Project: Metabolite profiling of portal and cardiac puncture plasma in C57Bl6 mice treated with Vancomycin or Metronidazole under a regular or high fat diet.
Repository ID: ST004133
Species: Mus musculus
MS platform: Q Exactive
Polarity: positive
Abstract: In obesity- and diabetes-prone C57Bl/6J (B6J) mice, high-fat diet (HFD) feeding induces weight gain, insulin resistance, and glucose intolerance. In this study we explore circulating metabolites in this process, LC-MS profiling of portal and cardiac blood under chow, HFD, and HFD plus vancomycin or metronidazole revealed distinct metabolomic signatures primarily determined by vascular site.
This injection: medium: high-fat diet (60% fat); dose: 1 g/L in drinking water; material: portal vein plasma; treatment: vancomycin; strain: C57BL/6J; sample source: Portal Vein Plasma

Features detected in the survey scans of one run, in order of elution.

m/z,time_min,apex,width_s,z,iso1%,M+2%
102.127,12.10,1.3e6,4,-,-,-
167.012,12.11,9.0e5,3,-,-,-
146.164,12.11,9.0e5,43,-,-,-
125.985,12.11,7.9e5,4,-,-,-
171.185,12.11,5.1e5,235,-,-,-
79.021,12.14,2.5e6,2,-,-,-
167.012,12.17,7.7e5,3,-,-,-
128.070,12.18,1.5e5,6,-,-,-
102.127,12.18,1.2e6,1,-,-,-
100.075,12.19,1.8e5,59,-,-,-
75.099,12.20,4.2e5,7,-,-,-
171.148,12.20,5.2e5,4,-,-,-
128.070,12.26,1.6e5,10,-,-,-
146.164,12.27,8.1e5,76,-,-,-
100.111,12.27,1.9e5,27,-,-,-
167.012,12.29,7.1e5,3,-,-,-
79.021,12.33,2.5e6,3,-,-,-
75.100,12.33,3.7e5,1,1,2,-
167.012,12.35,7.7e5,3,-,-,-
102.127,12.36,1.3e6,8,-,-,-
135.101,12.37,2.4e5,30,-,-,-
79.021,12.41,2.5e6,3,-,-,-
171.148,12.41,5.1e5,12,-,-,-
102.127,12.42,1.3e6,13,-,-,-
167.012,12.42,8.0e5,9,-,-,-
125.986,12.42,7.4e5,10,-,-,-
143.154,12.42,3.4e5,12,-,-,-
100.075,12.42,1.8e5,4,-,-,-
196.153,12.44,2.3e5,388,-,-,-
79.021,12.47,2.5e6,2,-,-,-
79.021,12.49,2.4e6,2,-,-,-
100.075,12.50,1.7e5,3,-,-,-
171.148,12.52,5.0e5,6,-,-,-
128.070,12.52,1.5e5,21,-,-,-
75.100,12.53,3.6e5,1,-,-,-
100.111,12.53,1.6e5,2,-,-,-
167.012,12.56,8.1e5,5,-,-,-
171.148,12.56,5.1e5,5,-,-,-
125.986,12.63,7.3e5,23,-,-,-
167.012,12.63,7.0e5,2,-,-,-
79.021,12.64,2.4e6,2,-,-,-
100.111,12.64,1.7e5,47,-,-,-
214.077,12.64,1.5e5,79,-,-,-
102.127,12.66,1.3e6,8,-,-,-
135.101,12.66,2.2e5,2,1,11,-
171.148,12.69,4.8e5,3,-,-,-
167.012,12.70,7.2e5,8,-,-,-
135.101,12.72,2.3e5,2,-,-,-
171.148,12.73,4.8e5,2,-,-,-
84.959,12.73,1.6e5,46,-,-,-
79.021,12.73,2.5e6,5,-,-,-
75.100,12.73,3.4e5,1,-,-,-
79.021,12.79,2.4e6,2,-,-,-
79.021,12.84,2.3e6,1,-,-,-
167.012,12.86,7.2e5,7,-,-,-
79.021,12.86,2.4e6,2,-,-,-
143.153,12.86,3.4e5,6,-,-,-
171.148,12.86,5.1e5,17,-,-,-
135.101,12.86,2.4e5,2,-,-,-
167.012,12.90,6.8e5,3,-,-,-
75.099,12.90,4.0e5,5,-,-,-
102.127,12.90,1.2e6,18,-,-,-
79.021,12.93,2.2e6,2,-,-,-
125.985,12.96,6.9e5,2,-,-,-
167.012,12.96,6.7e5,2,-,-,-
135.101,12.96,2.3e5,6,-,-,-
79.021,12.97,2.5e6,4,-,-,-
128.070,12.97,1.5e5,18,-,-,-
125.985,12.98,6.9e5,2,-,-,-
79.021,12.99,2.2e6,1,-,-,-
125.986,13.01,6.8e5,2,-,-,-
167.012,13.02,7.0e5,4,-,-,-
171.148,13.03,4.8e5,9,-,-,-
214.077,13.04,1.6e5,43,-,-,-
125.985,13.05,6.6e5,2,-,-,-
167.012,13.05,6.8e5,2,-,-,-
135.101,13.06,2.5e5,35,-,-,-
102.127,13.08,1.1e6,4,-,-,-
125.985,13.08,6.8e5,5,-,-,-
167.012,13.08,6.8e5,7,-,-,-
75.099,13.12,4.0e5,2,-,-,-
79.021,13.14,2.2e6,1,-,-,-
79.021,13.15,2.4e6,2,-,-,-
102.127,13.15,1.2e6,3,-,-,-
102.127,13.18,1.2e6,2,-,-,-
167.012,13.20,6.9e5,5,-,-,-
171.148,13.20,4.9e5,8,-,-,-
132.101,13.20,1.8e5,13,-,-,-
102.127,13.21,1.2e6,5,-,-,-
167.012,13.31,6.4e5,1,-,-,-
132.101,13.33,1.8e5,15,1,8,-
79.021,13.33,2.2e6,3,-,-,-
167.012,13.33,7.1e5,3,-,-,-
79.021,13.37,2.3e6,7,-,-,-
167.012,13.38,6.5e5,2,-,-,-
171.148,13.39,5.0e5,6,-,-,-
102.127,13.40,1.1e6,3,-,-,-
125.986,13.43,6.7e5,10,-,-,-
102.127,13.46,1.2e6,3,-,-,-
167.012,13.48,6.7e5,6,-,-,-
171.148,13.48,4.8e5,8,-,-,-
143.153,13.48,3.3e5,40,-,-,-
102.127,13.51,1.1e6,3,-,-,-
167.012,13.51,6.8e5,2,-,-,-
100.075,13.52,1.9e5,64,-,-,-
125.986,13.56,6.6e5,3,-,-,-
132.101,13.56,1.7e5,3,1,9,-
79.021,13.60,2.1e6,2,-,-,-
132.101,13.61,1.8e5,5,-,-,-
100.111,13.61,1.7e5,37,-,-,-
167.012,13.61,6.7e5,8,-,-,-
143.154,13.61,3.3e5,16,-,-,-
79.021,13.62,2.2e6,2,-,-,-
135.101,13.67,2.4e5,18,-,-,-
79.021,13.68,2.1e6,3,-,-,-
125.986,13.68,6.6e5,8,-,-,-
167.012,13.68,6.6e5,8,-,-,-
126.054,13.71,2.1e5,300,-,-,-
79.021,13.72,2.1e6,3,-,-,-
102.127,13.72,1.2e6,13,-,-,-
171.148,13.76,4.9e5,7,-,-,-
102.127,13.78,1.1e6,2,-,-,-
214.078,13.79,1.5e5,17,-,-,-
129.101,13.81,3.3e5,3,-,-,-
132.101,13.82,1.7e5,11,-,-,-
125.986,13.83,6.7e5,7,-,-,-
167.012,13.83,6.4e5,3,-,-,-
129.101,13.83,4.2e5,4,-,-,-
102.127,13.84,1.2e6,2,-,-,-
75.100,13.86,3.0e5,1,-,-,-
102.127,13.90,1.1e6,2,-,-,-
135.101,13.90,2.2e5,2,-,-,-
102.127,13.92,1.1e6,2,-,-,-
102.127,13.94,1.1e6,3,-,-,-
126.054,13.96,1.8e5,37,-,-,-
79.021,13.97,2.0e6,7,-,-,-
125.986,13.98,6.5e5,1,-,-,-
135.101,13.99,2.1e5,1,-,-,-
102.127,13.99,1.1e6,3,-,-,-
125.985,14.02,6.5e5,12,-,-,-
167.012,14.03,6.6e5,3,-,-,-
143.153,14.03,3.4e5,22,-,-,-
84.959,14.03,1.6e5,132,-,-,-
102.127,14.04,1.1e6,3,-,-,-
128.070,14.04,1.5e5,9,-,-,-
167.012,14.08,6.4e5,2,-,-,-
167.012,14.13,6.8e5,7,-,-,-
79.021,14.14,2.0e6,10,-,-,-
102.127,14.14,1.1e6,4,-,-,-
135.101,14.14,2.4e5,10,1,9,-
102.127,14.16,1.1e6,1,-,-,-
102.127,14.18,1.1e6,2,-,-,-
171.148,14.18,4.8e5,24,-,-,-
79.021,14.20,1.9e6,2,-,-,-
75.099,14.20,3.9e5,1,-,-,-
125.985,14.21,6.5e5,4,-,-,-
102.127,14.23,1.1e6,4,-,-,-
125.985,14.28,6.3e5,1,-,-,-
102.127,14.28,1.1e6,3,-,-,-
167.012,14.31,7.1e5,7,-,-,-
102.127,14.32,1.1e6,1,-,-,-
102.127,14.33,1.2e6,2,-,-,-
167.012,14.34,6.5e5,2,-,-,-
125.986,14.34,6.6e5,4,-,-,-
79.021,14.41,1.7e6,2,-,-,-
167.012,14.42,6.4e5,5,-,-,-
171.148,14.42,4.6e5,3,-,-,-
143.153,14.42,3.4e5,23,-,-,-
125.986,14.42,6.8e5,4,-,-,-
100.111,14.42,1.9e5,43,-,-,-
102.127,14.44,1.2e6,8,-,-,-
167.012,14.44,7.1e5,2,-,-,-
79.021,14.45,2.0e6,18,-,-,-
167.012,14.48,6.7e5,5,-,-,-
125.986,14.52,7.0e5,29,-,-,-
171.148,14.52,4.7e5,5,-,-,-
214.077,14.55,1.5e5,45,-,-,-
102.127,14.57,1.1e6,5,-,-,-
171.148,14.59,4.6e5,8,-,-,-
135.101,14.59,2.3e5,21,-,-,-
167.012,14.63,6.7e5,7,-,-,-
167.012,14.67,6.3e5,2,-,-,-
171.148,14.70,4.4e5,1,-,-,-
231.115,14.71,1.3e6,414,-,-,-
102.127,14.76,1.1e6,9,-,-,-
214.079,14.77,1.5e5,26,-,-,-
79.021,14.78,1.8e6,6,-,-,-
135.101,14.78,2.3e5,17,-,-,-
102.127,14.81,1.2e6,11,-,-,-
139.122,14.81,1.7e5,109,-,-,-
167.012,14.83,6.7e5,13,-,-,-
171.148,14.87,4.8e5,19,-,-,-
79.021,14.88,1.8e6,6,-,-,-
79.021,14.93,1.8e6,2,-,-,-
125.986,14.94,6.8e5,4,-,-,-
146.979,14.94,1.5e5,125,-,-,-
79.021,14.95,1.8e6,5,-,-,-
100.111,14.95,1.8e5,65,-,-,-
100.075,14.97,1.8e5,98,-,-,-
167.012,14.98,6.0e5,3,-,-,-
167.012,15.05,6.4e5,2,-,-,-
102.127,15.07,1.1e6,4,-,-,-
167.012,15.10,7.5e5,13,-,-,-
135.101,15.11,2.4e5,22,-,-,-
75.100,15.11,3.4e5,1,-,-,-
128.070,15.11,1.6e5,56,-,-,-
171.148,15.15,4.7e5,15,-,-,-
75.100,15.17,3.4e5,2,-,-,-
206.151,15.21,1.9e5,13,-,-,-
79.021,15.21,1.7e6,3,-,-,-
100.075,15.24,1.7e5,11,-,-,-
79.021,15.26,1.8e6,3,-,-,-
102.127,15.26,1.2e6,15,-,-,-
75.099,15.29,4.0e5,1,-,-,-
79.021,15.30,1.6e6,2,-,-,-
144.981,15.30,2.2e5,322,-,-,-
167.012,15.31,7.1e5,4,-,-,-
125.986,15.35,6.7e5,6,-,-,-
167.012,15.35,6.5e5,1,-,-,-
102.127,15.37,1.1e6,2,-,-,-
167.012,15.37,6.4e5,1,-,-,-
102.127,15.40,1.2e6,4,-,-,-
125.985,15.42,6.5e5,3,-,-,-
167.012,15.42,6.6e5,4,-,-,-
79.021,15.46,1.7e6,3,-,-,-
182.984,15.46,1.4e6,222,-,-,-
125.985,15.46,6.4e5,4,-,-,-
143.153,15.46,3.4e5,52,-,-,-
102.127,15.47,1.1e6,3,-,-,-
171.148,15.49,4.7e5,18,-,-,-
135.101,15.49,2.4e5,22,-,-,-
79.021,15.52,1.7e6,3,-,-,-
143.153,15.52,3.4e5,3,-,-,-
75.100,15.55,3.2e5,2,-,-,-
167.012,15.58,7.2e5,6,-,-,-
79.021,15.59,1.8e6,2,-,-,-
75.099,15.59,4.0e5,3,-,-,-
143.153,15.62,3.5e5,13,-,-,-
79.021,15.66,1.7e6,13,-,-,-
102.127,15.67,1.2e6,16,-,-,-
100.075,15.68,1.8e5,19,-,-,-
75.099,15.72,3.9e5,3,-,-,-
125.986,15.74,6.9e5,15,-,-,-
167.012,15.74,6.7e5,10,-,-,-
167.012,15.77,6.3e5,1,-,-,-
79.021,15.81,1.5e6,3,-,-,-
102.127,15.81,1.1e6,4,-,-,-
159.968,15.81,3.0e5,189,1,4,-
125.986,15.81,6.5e5,5,-,-,-
167.012,15.85,6.4e5,12,-,-,-
102.127,15.85,1.1e6,3,-,-,-
102.127,15.89,1.1e6,1,-,-,-
143.153,15.90,3.2e5,9,-,-,-
102.127,15.91,1.1e6,6,-,-,-
84.959,15.93,1.5e5,22,-,-,-
125.986,15.94,6.8e5,4,-,-,-
143.153,15.94,3.1e5,4,-,-,-
